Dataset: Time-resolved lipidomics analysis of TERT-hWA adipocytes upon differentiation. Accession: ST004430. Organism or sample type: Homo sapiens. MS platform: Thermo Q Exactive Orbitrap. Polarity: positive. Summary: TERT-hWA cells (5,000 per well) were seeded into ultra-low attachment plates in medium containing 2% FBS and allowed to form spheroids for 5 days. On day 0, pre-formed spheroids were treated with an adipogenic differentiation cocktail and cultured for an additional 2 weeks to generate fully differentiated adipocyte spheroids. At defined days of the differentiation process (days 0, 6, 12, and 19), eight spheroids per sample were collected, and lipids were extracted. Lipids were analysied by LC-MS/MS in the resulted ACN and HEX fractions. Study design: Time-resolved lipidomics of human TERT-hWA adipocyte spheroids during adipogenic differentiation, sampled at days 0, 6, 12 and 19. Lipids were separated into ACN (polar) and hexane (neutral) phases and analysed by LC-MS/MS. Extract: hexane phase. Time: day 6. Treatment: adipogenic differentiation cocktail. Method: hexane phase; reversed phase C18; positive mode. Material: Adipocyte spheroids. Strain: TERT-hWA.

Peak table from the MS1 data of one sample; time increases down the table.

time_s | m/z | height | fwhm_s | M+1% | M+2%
1432 | 274.1886 | 4.0e4 | 59 | - | -
1434 | 885.7898 | 1.0e5 | 16 | - | -
1434 | 362.7596 | 5.8e4 | 118 | - | -
1434 | 736.5443 | 4.5e4 | 43 | - | -
1434 | 317.1363 | 3.9e4 | 24 | - | -
1437 | 300.2171 | 4.0e4 | 13 | - | -
1437 | 588.5533 | 3.8e4 | 19 | - | -
1437 | 297.1687 | 3.7e4 | 30 | - | -
1440 | 352.2342 | 4.9e4 | 91 | - | -
1440 | 773.2758 | 4.6e4 | 67 | - | -
1440 | 300.2538 | 3.9e4 | 29 | - | -
1442 | 962.9045 | 5.1e4 | 24 | - | -
1442 | 319.2847 | 5.1e4 | 67 | - | -
1442 | 402.3585 | 3.9e4 | 19 | - | -
1448 | 606.7881 | 5.6e4 | 281 | - | -
1450 | 960.8969 | 2.2e5 | 27 | 77 | -
1450 | 965.8525 | 1.2e5 | 29 | 69 | -
1450 | 338.3421 | 4.1e4 | 37 | - | -
1453 | 325.1629 | 5.9e4 | 105 | - | -
1453 | 286.2017 | 5.7e4 | 280 | - | -
1453 | 476.4190 | 5.5e4 | 48 | - | -
1453 | 263.0820 | 4.3e4 | 64 | - | -
1453 | 297.2794 | 3.5e4 | 11 | - | -
1456 | 341.9306 | 4.0e4 | 34 | - | -
1456 | 291.1937 | 3.9e4 | 16 | - | -
1456 | 498.4008 | 3.6e4 | 27 | - | -
1458 | 267.2688 | 4.7e4 | 35 | - | -
1458 | 389.2544 | 4.5e4 | 21 | - | -
1461 | 507.8603 | 4.8e4 | 48 | - | -
1461 | 674.7754 | 4.5e4 | 53 | - | -
1461 | 421.8891 | 4.4e4 | 16 | - | -
1461 | 464.2931 | 4.2e4 | 32 | - | -
1461 | 385.2924 | 4.2e4 | 48 | - | -
1461 | 295.1158 | 4.1e4 | 27 | - | -
1461 | 258.2070 | 3.7e4 | 16 | - | -
1464 | 934.8811 | 9.3e4 | 19 | 68 | -
1464 | 330.1703 | 5.5e4 | 70 | - | -
1464 | 585.3766 | 4.5e4 | 56 | - | -
1464 | 356.3892 | 4.3e4 | 21 | - | -
1466 | 513.3717 | 8.7e4 | 588 | - | -
1466 | 377.2693 | 4.3e4 | 27 | - | -
1469 | 406.7862 | 4.6e4 | 32 | - | -
1469 | 886.7683 | 4.0e4 | 19 | - | -
1469 | 832.2422 | 3.9e4 | 27 | - | -
1469 | 456.8480 | 3.9e4 | 21 | - | -
1469 | 307.2254 | 3.8e4 | 13 | - | -
1469 | 315.1498 | 3.7e4 | 19 | - | -
1469 | 556.9446 | 3.6e4 | 34 | - | -
1474 | 670.8387 | 4.5e4 | 19 | - | -
1474 | 497.8315 | 4.4e4 | 59 | - | -
1474 | 478.9279 | 4.3e4 | 56 | - | -
1474 | 701.2560 | 4.0e4 | 37 | - | -
1477 | 742.7630 | 4.6e4 | 21 | - | -
1477 | 432.2812 | 4.0e4 | 40 | - | -
1482 | 271.0332 | 7.3e4 | 249 | - | -
1482 | 317.1362 | 4.1e4 | 21 | - | -
1482 | 399.1787 | 4.0e4 | 24 | - | -
1482 | 565.8196 | 3.9e4 | 32 | - | -
1485 | 277.9108 | 4.4e4 | 59 | - | -
1490 | 612.8796 | 7.5e4 | 278 | - | -
1490 | 908.8655 | 7.2e4 | 35 | - | -
1490 | 335.2561 | 5.6e4 | 213 | - | -
1490 | 355.2895 | 5.0e4 | 19 | - | -
1490 | 284.2224 | 4.9e4 | 37 | - | -
1490 | 317.1944 | 4.8e4 | 123 | - | -
1490 | 332.3316 | 4.7e4 | 101 | - | -
1490 | 310.9133 | 4.4e4 | 80 | - | -
1490 | 297.1691 | 4.0e4 | 27 | - | -
1493 | 256.0797 | 4.5e4 | 217 | - | -
1493 | 287.1474 | 4.4e4 | 61 | - | -
1493 | 409.9185 | 4.0e4 | 29 | - | -
1496 | 304.3003 | 4.7e4 | 96 | - | -
1496 | 369.2980 | 4.4e4 | 21 | - | -
1496 | 421.8892 | 4.0e4 | 22 | - | -
1498 | 355.2818 | 5.7e4 | 29 | - | -
1498 | 454.2935 | 5.0e4 | 67 | - | -
1498 | 519.3611 | 4.5e4 | 129 | - | -
1498 | 289.1416 | 4.4e4 | 27 | - | -
1498 | 585.4503 | 3.7e4 | 35 | - | -
1501 | 993.8838 | 7.3e4 | 13 | - | -
1501 | 385.1542 | 4.9e4 | 72 | - | -
1501 | 315.1498 | 4.6e4 | 40 | - | -
1501 | 281.1366 | 4.4e4 | 110 | - | -
1504 | 988.9279 | 1.4e5 | 19 | 62 | -
1504 | 670.8379 | 4.9e4 | 37 | - | -
1504 | 762.8207 | 4.5e4 | 21 | - | -
1506 | 832.2417 | 4.6e4 | 13 | - | -
1509 | 538.1453 | 4.3e4 | 21 | - | -
1509 | 672.5262 | 3.7e4 | 24 | - | -
1512 | 305.2455 | 5.7e4 | 98 | - | -
1512 | 319.2846 | 4.9e4 | 24 | - | -
1512 | 383.3314 | 4.6e4 | 29 | - | -
1514 | 962.9115 | 6.8e4 | 13 | - | -
1514 | 291.1943 | 4.3e4 | 32 | - | -
1517 | 571.4357 | 5.4e4 | 206 | - | -
1522 | 365.3460 | 4.0e4 | 24 | - | -
1522 | 330.2641 | 4.0e4 | 37 | - | -
1525 | 567.5744 | 4.3e4 | 32 | - | -
1525 | 565.8192 | 4.1e4 | 27 | - | -
1528 | 702.5374 | 4.2e4 | 117 | - | -
1530 | 339.1420 | 4.4e4 | 29 | - | -
1530 | 478.9274 | 4.4e4 | 80 | - | -
1530 | 269.0746 | 4.4e4 | 85 | - | -
1530 | 309.1679 | 4.2e4 | 75 | - | -
1533 | 399.3474 | 4.2e4 | 24 | - | -
1533 | 300.2171 | 4.0e4 | 37 | - | -
1533 | 488.3957 | 4.0e4 | 29 | - | -
1535 | 311.2946 | 5.0e4 | 45 | - | -
1535 | 384.3474 | 5.0e4 | 175 | - | -
1535 | 876.7998 | 4.0e4 | 27 | - | -
1538 | 389.2544 | 4.4e4 | 29 | - | -
1538 | 742.7629 | 4.4e4 | 37 | - | -
1538 | 336.5681 | 4.3e4 | 29 | - | -
1538 | 257.1750 | 4.1e4 | 40 | - | -
1541 | 672.7782 | 4.9e4 | 155 | - | -
1541 | 274.1886 | 4.9e4 | 77 | - | -
1541 | 379.2529 | 4.7e4 | 29 | - | -
1541 | 680.8672 | 4.7e4 | 109 | - | -
1541 | 498.4009 | 4.6e4 | 64 | - | -
1541 | 538.1452 | 4.6e4 | 32 | - | -
1541 | 286.2746 | 4.4e4 | 21 | - | -
1541 | 410.9402 | 4.4e4 | 34 | - | -
1543 | 555.4668 | 4.8e4 | 61 | - | -
1543 | 583.3784 | 4.5e4 | 64 | - | -
1543 | 701.2551 | 4.1e4 | 16 | - | -
1543 | 266.1967 | 4.1e4 | 34 | - | -
1546 | 263.6847 | 6.9e4 | 74 | - | -
1546 | 402.3584 | 4.8e4 | 24 | - | -
1546 | 507.8602 | 4.7e4 | 45 | - | -
1551 | 658.5109 | 9.7e4 | 997 | - | -
1551 | 310.2008 | 4.6e4 | 82 | - | -
1554 | 406.7861 | 5.3e4 | 24 | - | -
1554 | 504.3474 | 4.8e4 | 26 | - | -
1554 | 315.1496 | 4.6e4 | 24 | - | -
1554 | 304.3003 | 4.4e4 | 13 | - | -
1554 | 267.2687 | 4.0e4 | 64 | - | -
1557 | 338.3421 | 4.5e4 | 50 | - | -
1557 | 560.5218 | 4.2e4 | 26 | - | -
1557 | 328.2486 | 3.9e4 | 40 | - | -
1559 | 298.2461 | 5.7e4 | 128 | - | -
1559 | 355.2891 | 4.2e4 | 13 | - | -
1559 | 307.2255 | 3.8e4 | 34 | - | -
1562 | 257.2115 | 4.0e4 | 21 | - | -
1567 | 601.4720 | 4.8e4 | 37 | - | -
1567 | 761.2217 | 4.8e4 | 152 | - | -
1567 | 454.2935 | 4.6e4 | 58 | - | -
1567 | 307.1897 | 4.5e4 | 19 | - | -
1570 | 832.2416 | 4.7e4 | 53 | - | -
1570 | 263.0819 | 4.3e4 | 80 | - | -
1573 | 371.8852 | 4.8e4 | 50 | - | -
1573 | 281.1365 | 4.7e4 | 40 | - | -
1573 | 290.1602 | 4.5e4 | 45 | - | -
1573 | 736.5438 | 4.4e4 | 37 | - | -
1573 | 374.3269 | 4.2e4 | 21 | - | -
1578 | 602.8508 | 6.5e4 | 258 | - | -
1578 | 319.2846 | 5.4e4 | 82 | - | -
1581 | 311.2203 | 4.2e4 | 37 | - | -
1581 | 458.8444 | 4.0e4 | 29 | - | -
1581 | 362.2274 | 4.0e4 | 13 | - | -
1583 | 429.3195 | 4.5e4 | 32 | - | -
1583 | 322.2228 | 4.3e4 | 133 | - | -
1586 | 260.1497 | 5.0e4 | 74 | - | -
1586 | 362.2163 | 3.9e4 | 13 | - | -
1588 | 355.2820 | 4.2e4 | 34 | - | -
1588 | 291.1571 | 4.1e4 | 29 | - | -
1591 | 736.5441 | 4.6e4 | 19 | - | -
1594 | 305.1724 | 3.8e4 | 24 | - | -
1596 | 402.3582 | 4.5e4 | 53 | - | -
1596 | 307.1895 | 3.8e4 | 19 | - | -
1599 | 701.2562 | 6.1e4 | 154 | - | -
1602 | 460.3065 | 7.7e4 | 666 | - | -
1602 | 289.1414 | 4.3e4 | 13 | - | -
1604 | 271.1156 | 1.1e5 | 625 | - | -
1604 | 297.1314 | 4.9e4 | 146 | - | -
1604 | 601.4722 | 4.5e4 | 26 | - | -
1604 | 288.2173 | 4.0e4 | 21 | - | -
1607 | 479.3937 | 1.0e5 | 817 | - | -
1607 | 283.1902 | 6.8e4 | 593 | - | -
1607 | 761.2220 | 5.2e4 | 45 | - | -
1607 | 252.0509 | 4.0e4 | 19 | - | -
1610 | 570.4587 | 2.6e5 | 1314 | - | -
1610 | 562.5207 | 8.4e4 | 536 | - | -
1610 | 553.1984 | 5.7e4 | 53 | - | -
1610 | 365.3461 | 4.9e4 | 37 | - | -
1610 | 774.2742 | 4.8e4 | 24 | - | -
1610 | 439.8726 | 3.9e4 | 21 | - | -
1612 | 519.3608 | 6.0e4 | 217 | - | -
1612 | 308.2073 | 6.0e4 | 390 | - | -
1612 | 483.8658 | 5.2e4 | 37 | - | -
1612 | 832.2419 | 5.1e4 | 66 | - | -
1615 | 275.2585 | 2.1e5 | 989 | - | -
1615 | 352.2481 | 1.3e5 | 615 | - | -
1615 | 357.1471 | 9.0e4 | 384 | - | -
1615 | 298.2461 | 6.6e4 | 193 | - | -
1615 | 264.8529 | 5.7e4 | 133 | - | -
1615 | 468.8729 | 4.5e4 | 42 | - | -
1615 | 539.1643 | 4.3e4 | 45 | - | -
1615 | 409.9184 | 4.2e4 | 69 | - | -
1615 | 322.2957 | 4.1e4 | 27 | - | -
1618 | 363.1722 | 1.4e5 | 725 | - | -
1618 | 332.0060 | 7.5e4 | 653 | - | -
1618 | 362.2272 | 5.6e4 | 111 | - | -
1618 | 544.4581 | 4.8e4 | 66 | - | -
1618 | 385.1832 | 4.7e4 | 21 | - | -
1620 | 256.8509 | 1.2e5 | 270 | - | -
1620 | 272.2225 | 5.6e4 | 304 | - | -
1623 | 476.4190 | 8.0e4 | 397 | - | -
1623 | 356.3892 | 4.5e4 | 50 | - | -
1623 | 259.2055 | 4.4e4 | 27 | - | -
1626 | 305.2530 | 1.6e5 | 440 | - | -
1626 | 527.3656 | 1.5e5 | 233 | - | -
1626 | 279.2322 | 1.5e5 | 787 | - | -
1626 | 403.2332 | 1.4e5 | 874 | - | -
1626 | 365.9194 | 7.7e4 | 257 | - | -
1626 | 585.3766 | 5.5e4 | 82 | - | -
1626 | 649.4663 | 5.3e4 | 40 | - | -
1626 | 391.2584 | 5.1e4 | 185 | - | -
1626 | 257.2114 | 4.1e4 | 48 | - | -
1628 | 308.2799 | 2.4e5 | 1233 | - | -
1628 | 328.0119 | 2.2e5 | 860 | - | -
1628 | 351.9124 | 1.7e5 | 223 | - | -
1628 | 335.2216 | 1.0e5 | 685 | - | -
1628 | 299.2584 | 9.2e4 | 421 | - | -
1628 | 531.4783 | 9.0e4 | 453 | - | -
1628 | 388.8595 | 8.3e4 | 387 | - | -
1628 | 381.3413 | 6.6e4 | 674 | - | -
1628 | 444.8779 | 5.6e4 | 16 | - | -
1628 | 305.1721 | 3.9e4 | 13 | - | -
1631 | 378.8306 | 6.8e4 | 138 | - | -
1631 | 263.9356 | 6.7e4 | 90 | - | -
1631 | 338.3421 | 5.9e4 | 143 | - | -
1631 | 323.1471 | 5.7e4 | 313 | - | -
1631 | 538.1454 | 5.2e4 | 16 | - | -
1631 | 583.3782 | 5.0e4 | 29 | - | -
1631 | 325.2926 | 4.9e4 | 32 | - | -
1631 | 429.3196 | 4.5e4 | 42 | - | -
1634 | 475.4156 | 2.3e5 | 443 | - | -
1634 | 264.2537 | 1.8e5 | 941 | - | -
1634 | 445.6368 | 1.2e5 | 122 | - | -
1634 | 493.4452 | 7.2e4 | 204 | - | -
1634 | 283.8401 | 6.9e4 | 185 | - | -
1634 | 274.1647 | 6.8e4 | 451 | - | -
1634 | 260.1496 | 6.0e4 | 241 | - | -
1636 | 332.8403 | 7.6e4 | 469 | - | -
1636 | 385.7758 | 7.6e4 | 416 | - | -
1636 | 258.1705 | 5.4e4 | 212 | - | -
1636 | 279.1944 | 4.4e4 | 24 | - | -
1636 | 394.3015 | 4.2e4 | 29 | - | -
1636 | 252.0507 | 4.1e4 | 13 | - | -
1639 | 320.8717 | 1.3e5 | 222 | - | -
1639 | 263.6847 | 9.3e4 | 154 | - | -
1639 | 464.2930 | 6.3e4 | 204 | - | -
1639 | 399.3475 | 4.9e4 | 127 | - | -
1639 | 307.2254 | 4.1e4 | 32 | - | -
1641 | 309.2276 | 1.5e5 | 1104 | - | -
1641 | 256.2638 | 1.4e5 | 1024 | - | -
1641 | 315.2534 | 1.3e5 | 720 | - | -
1641 | 295.2270 | 9.8e4 | 747 | - | -
1641 | 504.3485 | 7.2e4 | 133 | - | -
1641 | 330.3006 | 6.4e4 | 408 | - | -
1641 | 327.1786 | 5.3e4 | 245 | - | -
1641 | 363.3110 | 4.5e4 | 40 | - | -
1644 | 370.1291 | 1.3e5 | 677 | - | -
1644 | 584.4742 | 1.3e5 | 1123 | - | -
1644 | 326.2690 | 8.8e4 | 596 | - | -
1644 | 332.8973 | 7.6e4 | 427 | - | -
1644 | 390.8563 | 5.4e4 | 268 | - | -
1644 | 304.3003 | 5.2e4 | 159 | - | -
1644 | 702.5372 | 4.9e4 | 95 | - | -
1644 | 291.1945 | 4.4e4 | 42 | - | -
1647 | 257.1907 | 1.0e5 | 687 | - | -
1647 | 263.0819 | 5.7e4 | 138 | - | -
1647 | 284.2224 | 5.5e4 | 77 | - | -
1647 | 485.3600 | 4.9e4 | 69 | - | -
1647 | 383.3316 | 4.7e4 | 69 | - | -
1647 | 254.8241 | 4.2e4 | 19 | - | -
1649 | 411.1728 | 1.3e5 | 709 | - | -
1649 | 456.8474 | 7.5e4 | 429 | - | -
1649 | 303.2897 | 7.3e4 | 701 | - | -
1649 | 400.2336 | 7.0e4 | 709 | - | -
1649 | 488.3957 | 5.6e4 | 180 | - | -
1649 | 280.1757 | 5.1e4 | 27 | - | -
1649 | 362.2162 | 5.1e4 | 19 | - | -
1649 | 290.1603 | 4.6e4 | 42 | - | -
1649 | 320.2071 | 4.6e4 | 64 | - | -
1652 | 614.4847 | 1.7e5 | 1158 | - | -
1652 | 594.6026 | 6.6e4 | 604 | - | -
1652 | 380.8274 | 5.8e4 | 146 | - | -
1652 | 279.1436 | 4.3e4 | 24 | - | -
1655 | 256.8210 | 6.0e4 | 143 | - | -
1655 | 281.1366 | 5.8e4 | 125 | - | -
1655 | 483.8657 | 5.4e4 | 37 | - | -
1655 | 309.1314 | 4.3e4 | 56 | - | -
1657 | 255.2322 | 1.9e5 | 976 | - | -
1657 | 546.3437 | 1.6e5 | 663 | - | -
1657 | 251.2006 | 1.5e5 | 728 | - | -
1657 | 356.2796 | 1.2e5 | 731 | - | -
1657 | 285.2428 | 8.2e4 | 717 | - | -
1657 | 405.8494 | 7.7e4 | 185 | - | -
1657 | 321.2408 | 7.6e4 | 615 | - | -
1657 | 334.8374 | 7.0e4 | 547 | - | -
1657 | 419.3522 | 6.3e4 | 204 | - | -
1657 | 257.1751 | 5.6e4 | 156 | - | -
1657 | 601.4720 | 5.5e4 | 32 | - | -
1657 | 293.8689 | 4.6e4 | 109 | - | -
1657 | 555.1782 | 4.3e4 | 16 | - | -
1660 | 273.1850 | 2.5e5 | 734 | - | -
1660 | 289.9319 | 1.7e5 | 305 | - | -
1660 | 281.2478 | 1.3e5 | 933 | - | -
1660 | 318.1913 | 9.4e4 | 847 | - | -
1660 | 336.5682 | 6.9e4 | 111 | 64 | -
1660 | 362.7595 | 6.1e4 | 323 | - | -
1660 | 267.2321 | 6.0e4 | 572 | - | -
1660 | 504.8505 | 5.6e4 | 35 | - | -
1660 | 573.8508 | 4.7e4 | 37 | - | -
1660 | 277.2160 | 4.4e4 | 45 | - | -
1663 | 453.3986 | 9.1e4 | 992 | - | -
1663 | 336.2021 | 6.1e4 | 411 | - | -
1663 | 751.5631 | 5.8e4 | 430 | - | -
1663 | 261.1314 | 5.2e4 | 80 | - | -
1663 | 392.7960 | 4.8e4 | 27 | - | -
1663 | 368.2649 | 4.6e4 | 32 | - | -
1663 | 585.4777 | 4.4e4 | 24 | - | -
1665 | 330.0089 | 2.0e5 | 798 | - | -
1665 | 302.1966 | 1.8e5 | 1019 | - | -
1665 | 493.4092 | 1.6e5 | 609 | - | -
1665 | 272.1860 | 1.5e5 | 817 | - | -
1665 | 347.8906 | 1.1e5 | 225 | - | -
1665 | 269.1746 | 1.0e5 | 809 | - | -
1665 | 281.8430 | 7.6e4 | 191 | - | -
1665 | 366.2528 | 4.7e4 | 37 | - | -
1668 | 364.3426 | 1.8e5 | 1303 | - | -
1668 | 252.1890 | 1.3e5 | 1104 | - | -
1668 | 422.3269 | 1.1e5 | 601 | - | -
1668 | 646.4604 | 8.3e4 | 742 | - | -
1668 | 638.6571 | 7.4e4 | 601 | - | -
1668 | 415.8781 | 6.9e4 | 270 | - | -
1668 | 666.6881 | 6.5e4 | 344 | - | -
1668 | 876.8017 | 6.1e4 | 90 | - | -
1668 | 462.1473 | 5.5e4 | 37 | - | -
1668 | 567.5745 | 5.3e4 | 117 | - | -
1668 | 310.2006 | 4.7e4 | 19 | - | -
1668 | 538.1451 | 4.4e4 | 27 | - | -
1671 | 414.3136 | 1.9e5 | 831 | 32 | -
1671 | 294.1552 | 1.6e5 | 954 | - | -
1671 | 261.2428 | 1.0e5 | 858 | - | -
1671 | 308.8619 | 4.5e4 | 35 | - | -
1671 | 874.7871 | 4.4e4 | 16 | - | -
1673 | 272.1496 | 1.2e5 | 714 | - | -
1673 | 264.9102 | 8.6e4 | 347 | - | -
1673 | 386.9191 | 8.1e4 | 297 | - | -
1673 | 480.1587 | 7.1e4 | 577 | - | -
1673 | 541.4512 | 6.9e4 | 414 | - | -
1673 | 271.2272 | 6.7e4 | 572 | - | -
1673 | 379.2530 | 5.5e4 | 69 | - | -
1673 | 555.4665 | 4.6e4 | 58 | - | -
1673 | 539.5427 | 4.5e4 | 61 | - | -
1676 | 269.2479 | 1.6e5 | 908 | - | -
1676 | 366.2644 | 1.1e5 | 609 | - | -
1676 | 371.1629 | 8.5e4 | 429 | - | -
1676 | 288.1808 | 6.8e4 | 663 | - | -
1676 | 278.2694 | 6.3e4 | 414 | - | -
1676 | 311.2948 | 5.3e4 | 201 | - | -
1676 | 355.2891 | 4.7e4 | 19 | - | -
1676 | 257.2115 | 4.7e4 | 24 | - | -
1676 | 672.5257 | 4.4e4 | 24 | - | -
1679 | 262.9130 | 2.3e5 | 376 | - | -
1679 | 300.2022 | 1.2e5 | 1246 | - | -
1679 | 407.8465 | 6.0e4 | 58 | - | -
1679 | 536.8036 | 5.1e4 | 32 | - | -
1679 | 293.1364 | 4.5e4 | 19 | - | -
1681 | 279.1799 | 1.2e5 | 984 | - | -
1681 | 368.2923 | 6.8e4 | 607 | - | -
1681 | 377.2691 | 5.5e4 | 156 | - | -
1681 | 286.2744 | 4.2e4 | 66 | - | -
1684 | 478.3901 | 2.5e5 | 615 | - | -
1684 | 406.7860 | 6.9e4 | 299 | - | -
1684 | 443.3350 | 6.7e4 | 159 | - | -
1684 | 520.4376 | 6.0e4 | 548 | - | -
1684 | 297.1689 | 5.5e4 | 437 | - | -
1684 | 444.8780 | 4.7e4 | 50 | - | -
1684 | 356.3891 | 4.5e4 | 19 | - | -
1684 | 300.2171 | 4.3e4 | 13 | - | -
1687 | 380.2800 | 1.4e5 | 604 | - | -
1687 | 310.2230 | 1.2e5 | 1233 | - | -
1687 | 445.9712 | 9.6e4 | 196 | - | -
1687 | 628.5002 | 8.2e4 | 1016 | - | -
1687 | 754.3386 | 7.0e4 | 400 | - | -
1687 | 326.3421 | 5.7e4 | 436 | - | -
1687 | 286.2017 | 5.1e4 | 169 | - | -
1689 | 492.4421 | 1.9e5 | 236 | - | -
1689 | 297.2792 | 6.1e4 | 294 | - | -
1689 | 458.8443 | 5.6e4 | 53 | - | -
1689 | 349.2372 | 5.6e4 | 233 | - | -
1689 | 548.3766 | 5.5e4 | 21 | - | -
1692 | 260.1941 | 9.3e4 | 785 | - | -
1692 | 557.4462 | 6.3e4 | 696 | - | -
1692 | 832.2416 | 5.2e4 | 42 | - | -
1692 | 364.2338 | 4.7e4 | 69 | - | -
1692 | 702.5379 | 4.4e4 | 11 | - | -
